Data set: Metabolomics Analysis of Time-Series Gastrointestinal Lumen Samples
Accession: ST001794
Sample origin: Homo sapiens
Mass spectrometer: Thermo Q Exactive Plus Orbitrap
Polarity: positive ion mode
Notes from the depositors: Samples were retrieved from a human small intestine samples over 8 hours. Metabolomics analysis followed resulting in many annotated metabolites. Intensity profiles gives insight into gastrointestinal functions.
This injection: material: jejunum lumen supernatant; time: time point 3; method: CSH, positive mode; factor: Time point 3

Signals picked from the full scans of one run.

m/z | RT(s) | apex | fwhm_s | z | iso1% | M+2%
978.7647 | 284 | 1.9e5 | 5 | - | - | -
512.5057 | 285 | 6.4e5 | 14 | 1 | 36 | 10
983.7202 | 285 | 2.7e5 | 5 | 1 | 51 | -
211.1945 | 285 | 9.9e4 | 2 | - | - | -
318.2417 | 286 | 2.2e5 | 30 | - | - | -
158.0199 | 286 | 1.2e5 | 12 | - | - | -
788.6311 | 286 | 5.9e5 | 4 | 1 | 51 | -
810.6127 | 286 | 1.4e5 | 2 | - | - | -
196.1206 | 287 | 1.1e5 | 23 | - | - | -
614.4111 | 289 | 1.2e5 | 6 | - | - | -
449.3392 | 289 | 1.8e5 | 13 | - | - | -
793.5475 | 290 | 3.8e5 | 3 | 1 | 36 | -
861.5357 | 290 | 1.5e5 | 2 | - | - | -
196.1619 | 290 | 1.2e5 | 5 | - | - | -
213.2284 | 291 | 1.6e5 | 2 | - | - | -
214.1128 | 292 | 1.1e5 | 3 | - | - | -
862.6290 | 293 | 3.9e5 | 3 | 1 | 41 | -
414.8698 | 293 | 1.1e5 | 4 | - | - | -
359.3282 | 293 | 1.3e5 | 8 | - | - | -
884.6104 | 293 | 1.3e5 | 5 | 1 | 78 | -
728.5233 | 294 | 5.4e5 | 4 | 1 | 42 | -
698.5591 | 294 | 4.2e5 | 3 | 1 | 43 | -
236.1685 | 294 | 4.2e5 | 7 | - | - | -
909.5502 | 294 | 3.9e5 | 2 | - | - | -
755.5590 | 294 | 3.8e5 | 5 | 1 | 48 | 11
904.5940 | 294 | 3.2e5 | 2 | 1 | 52 | -
627.5372 | 294 | 3.2e5 | 3 | - | - | -
494.4127 | 294 | 1.6e5 | 16 | - | - | -
366.3744 | 294 | 1.6e5 | 5 | - | - | -
887.5665 | 294 | 1.6e5 | 3 | 1 | 59 | -
436.3291 | 294 | 1.6e5 | 13 | - | - | -
339.3464 | 294 | 1.5e5 | 6 | - | - | -
282.2803 | 295 | 4.0e5 | 10 | 1 | 22 | -
241.1745 | 295 | 2.1e5 | 15 | - | - | -
218.1522 | 295 | 1.3e5 | 5 | - | - | -
176.6321 | 295 | 1.1e5 | 3 | - | - | -
147.1174 | 295 | 1.1e5 | 3 | - | - | -
214.1503 | 295 | 5.4e5 | 6 | - | - | -
496.3416 | 295 | 1.5e5 | 4 | - | - | -
291.2441 | 295 | 1.3e5 | 7 | - | - | -
215.1058 | 295 | 1.1e5 | 20 | - | - | -
159.0272 | 295 | 1.1e5 | 12 | - | - | -
214.0747 | 296 | 4.6e5 | 9 | - | - | -
776.5832 | 296 | 3.4e5 | 4 | 1 | 45 | -
175.1489 | 296 | 1.3e5 | 3 | - | - | -
237.0769 | 296 | 1.3e5 | 5 | - | - | -
189.1643 | 296 | 1.2e5 | 2 | - | - | -
281.2681 | 296 | 1.1e5 | 9 | - | - | -
196.1567 | 296 | 9.9e4 | 14 | - | - | -
395.3686 | 296 | 3.0e5 | 4 | - | - | -
677.5094 | 296 | 2.5e5 | 4 | 1 | 46 | -
214.1430 | 296 | 2.4e5 | 4 | - | - | -
655.5282 | 296 | 2.4e5 | 4 | 1 | 23 | -
243.2116 | 296 | 2.0e5 | 3 | - | - | -
422.3279 | 296 | 1.8e5 | 11 | - | - | -
214.1129 | 296 | 1.8e5 | 5 | - | - | -
386.3796 | 296 | 1.8e5 | 5 | - | - | -
396.3717 | 296 | 1.6e5 | 3 | - | - | -
214.0637 | 296 | 1.5e5 | 5 | - | - | -
705.5559 | 296 | 1.4e5 | 2 | - | - | -
125.9867 | 296 | 1.4e5 | 5 | - | - | -
161.1331 | 296 | 1.4e5 | 3 | - | - | -
297.2630 | 296 | 1.2e5 | 8 | - | - | -
387.3636 | 296 | 1.1e5 | 3 | - | - | -
140.0687 | 296 | 3.6e5 | 6 | - | - | -
298.2752 | 296 | 1.8e5 | 8 | - | - | -
152.9477 | 296 | 1.3e5 | 6 | - | - | -
338.3429 | 297 | 5.9e5 | 6 | - | - | -
220.9351 | 297 | 3.4e5 | 9 | - | - | -
278.8943 | 297 | 2.2e5 | 44 | - | - | -
718.5412 | 297 | 1.8e5 | 3 | 1 | 52 | -
294.2440 | 297 | 1.4e5 | 11 | - | - | -
158.0353 | 297 | 1.3e5 | 28 | - | - | -
401.3749 | 297 | 1.1e5 | 2 | - | - | -
696.5585 | 297 | 3.9e5 | 3 | 1 | 57 | -
885.5491 | 297 | 2.9e5 | 2 | 1 | 33 | -
625.5540 | 297 | 2.0e5 | 3 | 1 | 47 | -
416.3172 | 297 | 1.7e5 | 2 | - | - | -
198.1955 | 297 | 1.4e5 | 6 | - | - | -
863.5663 | 297 | 1.1e5 | 3 | - | - | -
131.1634 | 298 | 4.8e5 | 4 | - | - | -
603.5368 | 298 | 3.0e5 | 3 | 1 | 39 | -
142.0043 | 298 | 3.4e5 | 15 | - | - | -
880.5944 | 298 | 2.1e5 | 3 | 1 | 77 | -
754.5390 | 299 | 1.0e5 | 5 | - | - | -
214.0311 | 299 | 6.1e5 | 3 | - | - | -
430.9153 | 299 | 4.6e5 | 9 | - | - | -
420.8864 | 299 | 2.9e5 | 9 | - | - | -
472.9038 | 299 | 2.5e5 | 9 | - | - | -
534.8744 | 299 | 1.5e5 | 8 | - | - | -
336.2521 | 299 | 1.5e5 | 8 | - | - | -
450.3593 | 299 | 1.4e5 | 5 | - | - | -
598.8501 | 299 | 1.2e5 | 4 | - | - | -
456.8579 | 299 | 1.1e5 | 4 | - | - | -
480.3971 | 300 | 2.2e5 | 16 | - | - | -
213.2281 | 300 | 1.7e5 | 6 | - | - | -
524.8454 | 300 | 1.1e5 | 2 | - | - | -
158.0198 | 300 | 1.0e5 | 6 | - | - | -
200.9529 | 300 | 9.9e4 | 5 | - | - | -
352.8990 | 301 | 2.5e5 | 10 | - | - | -
122.0969 | 301 | 1.0e5 | 5 | - | - | -
608.8789 | 301 | 1.5e5 | 8 | - | - | -
414.8700 | 301 | 1.3e5 | 8 | - | - | -
622.5425 | 301 | 1.2e5 | 3 | - | - | -
258.1506 | 301 | 1.1e5 | 6 | - | - | -
214.0646 | 301 | 1.0e5 | 6 | - | - | -
462.8747 | 301 | 1.0e5 | 2 | - | - | -
135.1020 | 301 | 7.0e5 | 8 | - | - | -
535.4376 | 301 | 3.0e5 | 3 | 1 | 35 | -
196.1809 | 301 | 1.8e5 | 36 | - | - | -
1215.7728 | 301 | 1.6e5 | 3 | 1 | 94 | -
130.1618 | 301 | 1.1e5 | 12 | - | - | -
410.8574 | 301 | 1.1e5 | 3 | - | - | -
196.2210 | 301 | 1.0e5 | 13 | - | - | -
580.4958 | 302 | 1.7e5 | 4 | 1 | 26 | -
196.1598 | 302 | 1.5e5 | 8 | - | - | -
1231.7453 | 302 | 1.4e5 | 3 | 1 | 72 | -
448.3519 | 302 | 1.0e5 | 12 | - | - | -
510.4899 | 302 | 7.2e5 | 4 | 1 | 41 | -
429.2417 | 302 | 4.8e5 | 7 | - | - | -
415.2739 | 302 | 2.0e5 | 8 | - | - | -
540.8913 | 302 | 2.0e5 | 9 | - | - | -
424.8982 | 302 | 1.8e5 | 9 | - | - | -
1210.8157 | 302 | 1.1e5 | 3 | - | - | -
492.4791 | 303 | 3.3e5 | 4 | - | - | -
519.4903 | 303 | 1.3e5 | 3 | - | - | -
505.4747 | 303 | 1.0e5 | 3 | - | - | -
418.3693 | 304 | 5.8e5 | 4 | 1 | 29 | -
463.4276 | 304 | 3.4e5 | 3 | 1 | 25 | -
217.1056 | 304 | 1.6e5 | 6 | - | - | -
440.3516 | 304 | 1.3e5 | 3 | - | - | -
727.5746 | 304 | 1.3e5 | 5 | - | - | -
252.0466 | 304 | 1.2e5 | 6 | - | - | -
488.8743 | 304 | 1.6e5 | 10 | - | - | -
198.1775 | 305 | 2.6e5 | 21 | - | - | -
294.9400 | 305 | 2.1e5 | 10 | - | - | -
196.1619 | 305 | 1.5e5 | 6 | - | - | -
722.5569 | 305 | 1.4e5 | 4 | 1 | 48 | -
430.2452 | 305 | 1.4e5 | 5 | - | - | -
214.1437 | 305 | 2.8e5 | 2 | - | - | -
494.5677 | 305 | 1.2e5 | 2 | - | - | -
135.1020 | 306 | 6.7e5 | 3 | - | - | -
214.0355 | 306 | 5.4e5 | 3 | - | - | -
449.3392 | 306 | 2.4e5 | 8 | 1 | 37 | -
848.5414 | 307 | 2.0e5 | 4 | 1 | 62 | -
799.5349 | 307 | 1.8e5 | 5 | - | - | -
865.5221 | 307 | 1.4e5 | 2 | - | - | -
876.0526 | 307 | 1.6e5 | 2 | - | - | -
1127.3497 | 307 | 2.8e5 | 3 | - | - | -
943.5382 | 307 | 1.8e5 | 6 | - | - | -
836.5424 | 307 | 1.6e5 | 3 | 1 | 71 | 90
769.5557 | 307 | 1.5e5 | 5 | - | - | -
1165.8556 | 307 | 1.2e5 | 3 | 2 | 186 | -
809.0674 | 307 | 1.1e5 | 4 | - | - | -
199.1814 | 307 | 1.1e5 | 14 | - | - | -
1118.3563 | 307 | 1.0e5 | 2 | 1 | 69 | -
841.5573 | 308 | 2.3e5 | 5 | 2 | 77 | -
770.5597 | 308 | 2.3e5 | 3 | 2 | 66 | -
804.5534 | 308 | 2.0e5 | 4 | 2 | 69 | -
1497.1384 | 308 | 1.5e5 | 3 | 1 | 104 | -
780.5539 | 308 | 6.9e5 | 4 | 1 | 51 | -
214.0303 | 308 | 5.1e5 | 5 | - | - | -
184.0741 | 308 | 5.0e5 | 4 | - | - | -
1131.8628 | 308 | 4.5e5 | 3 | 2 | 106 | -
760.0651 | 308 | 2.3e5 | 3 | - | - | -
717.9399 | 308 | 2.1e5 | 4 | 1 | 32 | -
801.5455 | 308 | 1.6e5 | 4 | - | - | -
1524.1453 | 308 | 1.4e5 | 3 | - | - | -
125.0003 | 308 | 1.4e5 | 3 | - | - | -
737.5702 | 308 | 1.2e5 | 3 | - | - | -
755.5493 | 309 | 7.3e5 | 5 | 1 | 42 | 18
179.4000 | 309 | 6.5e5 | 4 | - | - | -
875.5514 | 309 | 5.6e5 | 6 | 1 | 52 | -
1434.1778 | 309 | 5.2e5 | 3 | 1 | 74 | -
773.5692 | 309 | 4.3e5 | 4 | 2 | 122 | -
179.6457 | 309 | 4.3e5 | 4 | - | - | -
797.5335 | 309 | 3.6e5 | 6 | 1 | 54 | -
1127.8503 | 309 | 3.4e5 | 3 | - | - | -
1456.6632 | 309 | 3.2e5 | 1 | - | - | -
536.5055 | 309 | 3.0e5 | 5 | 1 | 35 | -
179.6508 | 309 | 2.9e5 | 4 | - | - | -
768.5551 | 309 | 2.7e5 | 4 | 2 | 105 | -
1525.1477 | 309 | 2.3e5 | 2 | - | - | -
775.6462 | 309 | 2.1e5 | 3 | 1 | 26 | -
184.8903 | 309 | 2.1e5 | 5 | - | - | -
717.2285 | 309 | 2.0e5 | 4 | - | - | -
1128.3495 | 309 | 1.7e5 | 2 | - | - | -
558.4880 | 309 | 1.6e5 | 4 | - | - | -
842.5612 | 309 | 1.5e5 | 2 | - | - | -
518.4957 | 309 | 1.3e5 | 4 | - | - | -
184.8955 | 309 | 1.3e5 | 5 | - | - | -
729.0847 | 309 | 1.3e5 | 2 | - | - | -
736.5660 | 309 | 1.3e5 | 4 | 2 | 51 | -
869.5347 | 309 | 1.1e5 | 4 | - | - | -
808.0648 | 309 | 4.8e5 | 4 | - | - | -
802.5491 | 309 | 2.3e5 | 5 | 2 | 117 | -
717.2500 | 309 | 1.8e5 | 5 | - | - | -
214.1129 | 309 | 1.7e5 | 6 | - | - | -
1126.8464 | 309 | 1.6e5 | 3 | - | - | -
717.9539 | 309 | 1.6e5 | 5 | - | - | -
623.3886 | 310 | 2.1e5 | 4 | 1 | 37 | -
766.5545 | 310 | 1.4e5 | 2 | - | - | -
784.5884 | 310 | 1.3e5 | 2 | - | - | -
350.2554 | 311 | 2.3e5 | 5 | - | - | -
870.5379 | 311 | 1.7e5 | 2 | - | - | -
436.3288 | 311 | 1.6e5 | 8 | - | - | -
724.5092 | 311 | 1.4e5 | 4 | - | - | -
1011.5256 | 311 | 1.4e5 | 3 | - | - | -
837.0448 | 311 | 1.2e5 | 5 | - | - | -
214.1172 | 311 | 1.2e5 | 5 | - | - | -
359.3283 | 311 | 1.1e5 | 4 | - | - | -
214.0327 | 311 | 6.4e5 | 5 | 1 | 13 | -
214.1508 | 312 | 3.9e5 | 5 | - | - | -
135.1020 | 312 | 6.4e5 | 9 | - | - | -
214.0713 | 313 | 3.3e5 | 26 | - | - | -
196.1596 | 313 | 1.6e5 | 14 | - | - | -
720.5567 | 313 | 3.2e5 | 5 | 1 | 59 | -
210.0591 | 313 | 1.2e5 | 3 | - | - | -
228.2335 | 313 | 9.9e4 | 4 | - | - | -
214.1447 | 314 | 4.6e5 | 5 | - | - | -
694.4983 | 315 | 5.1e5 | 4 | 1 | 46 | 7
708.5142 | 315 | 4.6e5 | 4 | 1 | 55 | -
652.4520 | 315 | 4.0e5 | 4 | 1 | 50 | -
607.3933 | 315 | 3.3e5 | 4 | 1 | 40 | -
687.5611 | 315 | 2.5e5 | 4 | 1 | 42 | -
586.4405 | 315 | 2.5e5 | 3 | 1 | 37 | -
629.3755 | 315 | 2.0e5 | 4 | 1 | 40 | -
631.4989 | 315 | 1.7e5 | 3 | 1 | 46 | -
509.5058 | 315 | 1.4e5 | 3 | - | - | -
673.5453 | 316 | 2.8e5 | 3 | 1 | 49 | -
624.4201 | 316 | 1.8e5 | 3 | 1 | 45 | -
804.5493 | 316 | 1.4e5 | 5 | - | - | -
214.1129 | 316 | 2.0e5 | 7 | - | - | -
214.0643 | 316 | 1.8e5 | 5 | - | - | -
414.8699 | 316 | 1.3e5 | 4 | - | - | -
608.8789 | 317 | 1.6e5 | 17 | - | - | -
158.0353 | 317 | 1.1e5 | 5 | - | - | -
214.1448 | 317 | 4.8e5 | 2 | - | - | -
746.5713 | 318 | 1.3e5 | 6 | - | - | -
198.1963 | 318 | 1.2e5 | 3 | - | - | -
214.0561 | 318 | 1.1e5 | 5 | - | - | -
216.9235 | 319 | 4.6e5 | 19 | - | - | -
430.3818 | 319 | 4.2e5 | 4 | 1 | 39 | -
352.8989 | 319 | 2.8e5 | 18 | - | - | -
430.2450 | 319 | 1.9e5 | 13 | - | - | -
452.3642 | 319 | 1.5e5 | 3 | - | - | -
584.5033 | 319 | 1.2e5 | 4 | - | - | -
472.9036 | 319 | 2.5e5 | 18 | - | - | -
430.9151 | 320 | 5.1e5 | 18 | - | - | -
196.1616 | 320 | 1.5e5 | 7 | - | - | -
383.3647 | 320 | 1.1e5 | 3 | - | - | -
488.8740 | 321 | 1.7e5 | 17 | - | - | -
534.8743 | 321 | 1.4e5 | 16 | - | - | -
530.8623 | 321 | 1.2e5 | 10 | - | - | -
135.1020 | 321 | 6.1e5 | 9 | - | - | -
466.8867 | 321 | 1.6e5 | 18 | - | - | -
173.0791 | 321 | 1.4e5 | 10 | - | - | -
198.1967 | 321 | 1.2e5 | 6 | - | - | -
525.5085 | 321 | 1.0e5 | 4 | - | - | -
213.2278 | 322 | 1.7e5 | 6 | - | - | -
214.9584 | 322 | 1.6e5 | 2 | - | - | -
243.9424 | 322 | 9.9e4 | 6 | - | - | -
196.1207 | 322 | 9.9e4 | 5 | - | - | -
524.5057 | 323 | 2.7e5 | 4 | - | - | -
346.8821 | 323 | 1.4e5 | 13 | - | - | -
237.0771 | 323 | 1.2e5 | 15 | - | - | -
158.0351 | 323 | 1.0e5 | 7 | - | - | -
506.4951 | 323 | 9.9e4 | 3 | - | - | -
214.1481 | 323 | 6.7e5 | 13 | - | - | -
214.0303 | 323 | 5.6e5 | 4 | - | - | -
362.9275 | 323 | 5.2e5 | 19 | - | - | -
288.9231 | 323 | 4.9e5 | 20 | - | - | -
283.2756 | 323 | 2.3e5 | 99 | - | - | -
540.8912 | 323 | 2.1e5 | 15 | - | - | -
225.2100 | 323 | 2.1e5 | 17 | - | - | -
498.9028 | 323 | 1.4e5 | 7 | - | - | -
598.8500 | 323 | 1.2e5 | 7 | - | - | -
429.2417 | 323 | 7.2e5 | 16 | - | - | -
546.4875 | 323 | 4.4e5 | 4 | 1 | 35 | -
320.2573 | 323 | 3.2e5 | 18 | - | - | -
217.1056 | 323 | 2.1e5 | 11 | - | - | -
336.2520 | 323 | 2.0e5 | 8 | - | - | -
252.0466 | 323 | 1.8e5 | 12 | - | - | -
258.1507 | 323 | 1.5e5 | 14 | - | - | -
167.1549 | 323 | 1.2e5 | 27 | - | - | -
398.8990 | 323 | 1.1e5 | 14 | - | - | -
158.0199 | 323 | 1.1e5 | 4 | - | - | -
239.1495 | 323 | 1.0e5 | 5 | - | - | -
218.9206 | 324 | 1.8e5 | 18 | - | - | -
396.4212 | 324 | 1.2e5 | 3 | - | - | -
334.2364 | 324 | 1.0e5 | 13 | - | - | -
214.0367 | 324 | 3.3e5 | 2 | - | - | -
158.9646 | 324 | 2.6e5 | 19 | - | - | -
803.5461 | 324 | 2.5e5 | 12 | - | - | -
768.5940 | 324 | 1.1e5 | 4 | - | - | -
456.8580 | 324 | 1.0e5 | 6 | - | - | -
420.8865 | 325 | 2.7e5 | 17 | - | - | -
294.9400 | 325 | 2.3e5 | 17 | - | - | -
178.1233 | 325 | 1.3e5 | 7 | - | - | -
140.9978 | 325 | 1.3e5 | 6 | - | - | -
422.8833 | 325 | 1.0e5 | 7 | - | - | -
186.2224 | 326 | 1.1e5 | 18 | - | - | -
356.9106 | 326 | 2.5e5 | 19 | - | - | -
318.2417 | 326 | 2.2e5 | 19 | - | - | -
278.8943 | 326 | 2.1e5 | 17 | - | - | -
199.1813 | 326 | 1.0e5 | 7 | - | - | -
142.1596 | 327 | 1.1e5 | 5 | - | - | -
122.0968 | 327 | 1.1e5 | 6 | - | - | -
397.3820 | 327 | 1.2e5 | 5 | - | - | -
196.1190 | 327 | 1.1e5 | 9 | - | - | -
556.8622 | 327 | 1.0e5 | 9 | - | - | -
220.9350 | 328 | 2.5e5 | 19 | - | - | -
239.2256 | 328 | 1.6e5 | 13 | - | - | -
140.0687 | 328 | 1.4e5 | 5 | - | - | -
211.1943 | 328 | 1.1e5 | 12 | - | - | -
520.4382 | 328 | 1.0e5 | 7 | - | - | -
424.8981 | 328 | 1.9e5 | 18 | - | - | -
214.1165 | 329 | 1.4e5 | 6 | - | - | -
210.0591 | 329 | 1.2e5 | 4 | - | - | -
449.3390 | 329 | 2.5e5 | 5 | - | - | -
196.1810 | 329 | 1.7e5 | 15 | - | - | -
215.1058 | 329 | 1.2e5 | 15 | - | - | -
753.5912 | 330 | 4.0e5 | 2 | - | - | -
436.3290 | 330 | 1.9e5 | 22 | - | - | -
422.3281 | 330 | 1.8e5 | 2 | - | - | -
196.2196 | 330 | 1.0e5 | 13 | - | - | -
464.3750 | 330 | 7.8e5 | 15 | - | - | -
732.6122 | 330 | 6.8e5 | 5 | 1 | 25 | -
135.1020 | 330 | 6.0e5 | 5 | - | - | -
863.5031 | 330 | 4.3e5 | 7 | - | - | -
931.4908 | 330 | 1.8e5 | 4 | - | - | -
450.3595 | 330 | 1.8e5 | 8 | - | - | -
797.5219 | 330 | 1.7e5 | 6 | - | - | -
853.4741 | 330 | 1.4e5 | 3 | - | - | -
460.2709 | 330 | 1.2e5 | 6 | - | - | -
241.1744 | 331 | 2.2e5 | 43 | - | - | -
548.4689 | 331 | 1.1e5 | 5 | - | - | -
1502.0934 | 332 | 7.0e5 | 3 | 1 | 88 | 42
717.5931 | 332 | 4.7e5 | 4 | 1 | 47 | -
1524.0754 | 332 | 4.1e5 | 3 | 1 | 96 | 37
438.3501 | 332 | 3.4e5 | 28 | - | - | -
1568.0355 | 332 | 2.8e5 | 2 | 1 | 65 | 49
144.8814 | 332 | 2.7e5 | 4 | - | - | -
1182.2804 | 332 | 2.7e5 | 4 | 1 | 46 | -
824.6405 | 332 | 2.4e5 | 2 | - | - | -
359.3282 | 332 | 2.4e5 | 6 | - | - | -
795.5850 | 332 | 2.3e5 | 2 | - | - | -
1546.0554 | 332 | 2.2e5 | 5 | 1 | 105 | 32
350.2553 | 332 | 2.2e5 | 8 | - | - | -
183.6396 | 332 | 2.1e5 | 3 | - | - | -
192.1392 | 332 | 2.1e5 | 35 | - | - | -
744.5927 | 332 | 1.9e5 | 3 | - | - | -
294.2439 | 332 | 1.8e5 | 10 | - | - | -
1182.7831 | 332 | 1.7e5 | 3 | 2 | 72 | -
144.8849 | 332 | 1.6e5 | 5 | - | - | -
297.2630 | 332 | 1.6e5 | 3 | - | - | -
778.6096 | 332 | 1.5e5 | 3 | - | - | -
792.6244 | 332 | 1.4e5 | 3 | - | - | -
857.4847 | 332 | 1.4e5 | 2 | - | - | -
192.1462 | 332 | 1.4e5 | 4 | - | - | -
183.6445 | 332 | 1.3e5 | 4 | - | - | -
416.3748 | 332 | 1.3e5 | 2 | - | - | -
1220.8359 | 332 | 1.3e5 | 3 | - | - | -
192.3921 | 332 | 1.2e5 | 3 | - | - | -
159.0272 | 332 | 1.2e5 | 20 | - | - | -
145.1325 | 332 | 1.2e5 | 3 | - | - | -
236.1684 | 332 | 5.5e5 | 5 | - | - | -
343.3330 | 332 | 3.1e5 | 10 | 1 | 19 | -
200.0745 | 332 | 2.8e5 | 151 | - | - | -
341.3177 | 332 | 2.2e5 | 11 | - | - | -
301.1955 | 332 | 2.0e5 | 53 | - | - | -
1192.8062 | 332 | 1.8e5 | 3 | 1 | 65 | -
327.2910 | 332 | 1.6e5 | 3 | - | - | -
1520.1227 | 332 | 1.3e5 | 2 | - | - | -
366.3744 | 332 | 1.3e5 | 4 | - | - | -
789.5015 | 332 | 1.3e5 | 4 | - | - | -
1485.1145 | 332 | 1.1e5 | 3 | - | - | -
385.3807 | 332 | 1.1e5 | 5 | - | - | -
214.0328 | 333 | 6.8e5 | 21 | - | - | -
214.1440 | 333 | 3.8e5 | 6 | - | - | -
465.3785 | 333 | 2.4e5 | 11 | - | - | -
258.0985 | 333 | 2.0e5 | 46 | - | - | -
494.4128 | 333 | 1.9e5 | 13 | - | - | -
401.3753 | 333 | 1.1e5 | 7 | - | - | -
140.9979 | 333 | 1.0e5 | 9 | - | - | -
131.1628 | 333 | 7.1e5 | 6 | - | - | -
296.2596 | 333 | 6.7e5 | 75 | - | - | -
520.4742 | 333 | 5.7e5 | 4 | 1 | 41 | -
150.0272 | 333 | 1.9e5 | 17 | - | - | -
315.2113 | 333 | 1.6e5 | 11 | - | - | -
1181.7785 | 333 | 1.4e5 | 5 | - | - | -
275.2784 | 333 | 1.1e5 | 6 | - | - | -
475.4161 | 334 | 2.9e5 | 4 | - | - | -
1221.8344 | 334 | 2.2e5 | 4 | - | - | -
757.6241 | 334 | 1.9e5 | 4 | 1 | 53 | -
999.4793 | 334 | 1.1e5 | 6 | - | - | -
534.4534 | 334 | 1.1e5 | 6 | - | - | -
824.5421 | 334 | 1.1e5 | 3 | - | - | -
562.5214 | 334 | 1.1e5 | 3 | - | - | -
151.0971 | 334 | 2.0e5 | 47 | - | - | -
